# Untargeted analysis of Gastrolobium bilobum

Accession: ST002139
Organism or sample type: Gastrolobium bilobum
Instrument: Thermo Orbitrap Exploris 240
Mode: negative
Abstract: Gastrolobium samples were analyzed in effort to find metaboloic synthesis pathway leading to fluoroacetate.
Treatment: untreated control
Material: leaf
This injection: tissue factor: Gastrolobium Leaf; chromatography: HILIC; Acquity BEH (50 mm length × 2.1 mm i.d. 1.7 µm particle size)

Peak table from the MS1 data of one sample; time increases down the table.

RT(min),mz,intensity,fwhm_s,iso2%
2.48,321.8990,2.2e5,1,-
2.48,130.9836,1.7e5,2,-
2.48,418.8895,1.6e5,1,-
2.48,386.9395,9.2e4,1,-
2.48,142.8967,8.1e4,1,-
2.48,187.8887,8.1e4,1,-
2.48,450.8393,6.4e4,1,-
2.48,420.8880,6.2e4,1,-
2.48,275.8797,6.0e4,1,-
2.48,387.9404,5.5e4,1,-
2.48,294.9534,4.9e4,1,-
2.48,128.8781,4.8e4,2,-
2.48,336.8587,3.7e5,2,-
2.48,182.8967,2.0e5,1,-
2.48,354.8912,1.4e5,1,-
2.48,225.8973,1.1e5,1,-
2.48,126.8810,9.5e4,1,-
2.48,175.9687,8.3e4,1,-
2.48,303.9124,8.1e4,1,-
2.48,291.9465,7.9e4,1,-
2.48,163.9288,7.7e4,1,-
2.48,206.9727,6.7e4,2,-
2.48,188.8877,6.1e4,4,-
2.48,159.8938,5.4e4,2,-
2.48,192.8904,4.8e4,1,-
2.48,102.9021,4.7e4,1,-
2.49,207.9186,3.9e5,1,-
2.49,197.8898,3.6e5,2,-
2.49,172.8678,2.3e5,2,-
2.49,199.8868,1.3e5,2,-
2.49,224.9086,1.0e5,1,-
2.49,100.9051,9.9e4,1,-
2.49,190.8884,9.5e4,1,-
2.49,227.0560,6.9e4,6,-
2.49,191.9320,6.8e4,1,-
2.49,108.9356,6.1e4,9,-
2.49,144.8945,5.2e4,2,-
2.49,240.8709,5.1e4,2,-
2.49,187.8610,1.7e5,1,-
2.49,162.8391,9.6e4,1,-
2.49,189.8581,9.2e4,1,-
2.49,161.8847,8.1e4,2,-
2.49,310.8653,7.6e4,1,-
2.49,220.9625,7.0e4,3,-
2.49,212.8817,4.8e4,1,-
2.49,218.9653,2.2e5,2,-
2.49,144.9433,5.8e4,2,-
2.49,82.9719,4.6e4,5,-
2.49,318.8272,2.5e5,0,-
2.50,196.8849,2.2e5,2,-
2.50,210.9403,1.2e5,1,-
2.50,262.9023,1.1e5,1,-
2.50,294.8523,8.6e4,1,-
2.50,176.9168,4.2e5,1,-
2.50,346.8142,3.9e5,1,-
2.50,289.0236,3.3e5,1,-
2.50,314.8765,1.5e5,1,-
2.50,198.9275,1.2e5,1,-
2.50,260.9497,1.2e5,1,-
2.50,204.0853,7.5e4,2,-
2.50,262.9452,6.4e4,1,-
2.50,466.7639,6.0e4,1,-
2.50,390.8706,4.9e4,1,-
2.50,230.9816,5.3e5,1,-
2.50,91.0073,4.4e5,7,-
2.50,187.9418,3.4e5,1,-
2.50,237.8881,2.6e5,1,-
2.50,314.8644,2.5e5,1,-
2.50,216.9095,2.3e5,1,-
2.50,97.9595,2.2e5,1,-
2.50,98.9643,1.9e5,1,-
2.50,198.9190,1.7e5,1,-
2.50,229.9371,1.4e5,1,-
2.50,317.0103,1.0e5,1,-
2.50,197.9225,9.2e4,1,-
2.50,233.9300,8.0e4,2,-
2.50,155.8741,7.6e4,4,-
2.50,136.8631,4.1e5,19,-
2.50,232.9318,2.7e5,1,-
2.50,346.9784,1.9e5,2,-
2.50,248.8470,7.1e4,1,-
2.51,320.8276,4.6e5,1,-
2.51,318.8269,3.0e5,1,-
2.51,317.8278,2.9e5,1,-
2.51,314.8292,2.5e5,1,-
2.51,319.8280,1.6e5,1,-
2.51,316.8266,1.4e5,0,-
2.51,200.9864,4.3e4,1,-
2.51,82.9719,5.7e4,2,-
2.51,68.0016,1.5e5,1,-
2.51,126.9050,7.6e4,3,-
2.51,264.8724,7.1e4,2,-
2.51,310.8653,6.6e4,1,-
2.51,232.9223,6.5e4,1,-
2.51,164.8363,4.9e4,1,-
2.52,90.9998,4.3e5,1,-
2.52,187.8609,1.8e5,3,-
2.52,189.8581,1.3e5,3,-
2.52,160.8421,1.1e5,4,-
2.52,214.8799,6.4e4,4,-
